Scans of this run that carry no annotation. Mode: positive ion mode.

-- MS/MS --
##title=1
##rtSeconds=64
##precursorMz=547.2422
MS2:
205.096 <10000> 188.069 <8726> 146.059 <3948> 206.098 <3591> 144.082 <2136>
365.134 <1840> 337.105 <1603> 160.072 <1572> 189.072 <1514> 170.058 <1187>
231.170 <1157> 118.063 <1039> 383.186 <861> 196.057 <831>

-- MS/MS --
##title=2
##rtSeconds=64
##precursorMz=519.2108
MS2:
205.095 <10000> 188.069 <8394> 146.059 <5352> 206.101 <2366> 189.072 <1887>
118.062 <1831> 365.134 <1295> 337.099 <1183> 132.081 <1127> 170.054 <986>
506.233 <845> 117.070 <789> 144.080 <789> 517.595 <789>

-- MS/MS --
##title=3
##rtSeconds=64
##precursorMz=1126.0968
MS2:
205.096 <10000> 188.070 <6279> 922.008 <4045> 206.098 <3721> 159.090 <1698>
146.058 <1279> 170.060 <1163> 118.062 <1024> 160.094 <1000> 923.014 <907>
479.183 <744> 612.750 <651> 133.084 <628> 189.075 <628>

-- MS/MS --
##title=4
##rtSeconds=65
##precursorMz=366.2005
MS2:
366.202 <10000> 266.184 <3045> 136.075 <2609> 348.187 <1812> 188.068 <1498>
137.079 <1256> 166.079 <1208> 141.089 <1087> 236.090 <990> 267.190 <990>
264.081 <967> 103.119 <942> 364.169 <773> 195.053 <725>

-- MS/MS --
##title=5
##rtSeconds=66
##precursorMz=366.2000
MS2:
366.199 <10000> 266.185 <3124> 243.099 <1087> 136.074 <1072> 188.070 <1011>
267.186 <659> 237.098 <628> 205.098 <612> 235.102 <597> 119.048 <582>
244.099 <582> 349.188 <536> 130.054 <505> 148.059 <505>

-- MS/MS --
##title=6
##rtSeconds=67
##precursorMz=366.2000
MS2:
366.200 <10000> 266.183 <2957> 136.075 <2611> 243.101 <1503> 118.062 <1404>
236.092 <1330> 188.068 <1182> 231.170 <1133> 167.070 <1035> 119.045 <936>
364.182 <936> 157.058 <887> 205.096 <887> 189.074 <837>

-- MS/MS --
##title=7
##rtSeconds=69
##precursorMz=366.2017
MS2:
366.200 <10000> 266.182 <4045> 136.074 <2211> 167.068 <1496> 205.094 <1258>
103.054 <1122> 233.078 <1122> 213.075 <1021> 286.147 <1021> 215.065 <918>
236.086 <918> 251.144 <918> 357.217 <918> 119.086 <885>

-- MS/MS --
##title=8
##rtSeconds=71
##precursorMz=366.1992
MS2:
366.201 <10000> 266.183 <3266> 136.074 <1886> 103.125 <1655> 119.047 <1564>
188.069 <1242> 113.067 <943> 167.070 <874> 120.081 <851> 349.129 <851>
267.184 <782> 202.079 <736> 231.169 <736> 243.098 <736>

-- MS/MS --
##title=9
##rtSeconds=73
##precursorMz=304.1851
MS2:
159.111 <10000> 145.093 <4417> 173.092 <2125> 100.074 <2084> 233.147 <1833>
286.171 <1792> 127.085 <1583> 240.130 <1583> 302.195 <1459> 187.106 <1333>
169.132 <1166> 114.088 <1125> 296.137 <1125> 115.050 <1083>

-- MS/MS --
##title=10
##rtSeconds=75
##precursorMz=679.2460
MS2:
365.134 <10000> 337.102 <7876> 366.135 <3574> 338.106 <2898> 326.971 <676>
497.570 <652> 672.168 <628> 542.161 <604> 295.224 <580> 208.067 <555>
351.128 <555> 390.094 <555> 245.060 <531> 253.159 <531>

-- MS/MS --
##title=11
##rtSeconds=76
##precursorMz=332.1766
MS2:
149.058 <10000> 105.033 <1362> 144.078 <1138> 201.084 <1121> 150.062 <1104>
315.119 <983> 317.117 <811> 316.126 <724> 241.126 <534> 125.018 <517>
170.064 <500> 215.107 <483> 153.122 <465> 237.105 <465>

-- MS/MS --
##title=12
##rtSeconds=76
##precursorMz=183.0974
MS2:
183.097 <10000> 97.967 <2844> 113.963 <1376> 141.957 <1254> 159.966 <1254>
91.033 <978> 107.050 <765> 113.095 <765> 121.062 <765> 155.074 <765>
168.053 <765> 135.101 <734> 140.964 <703> 105.068 <673>

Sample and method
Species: Homo sapiens
Acquired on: maXis
Material: skin swab
Title: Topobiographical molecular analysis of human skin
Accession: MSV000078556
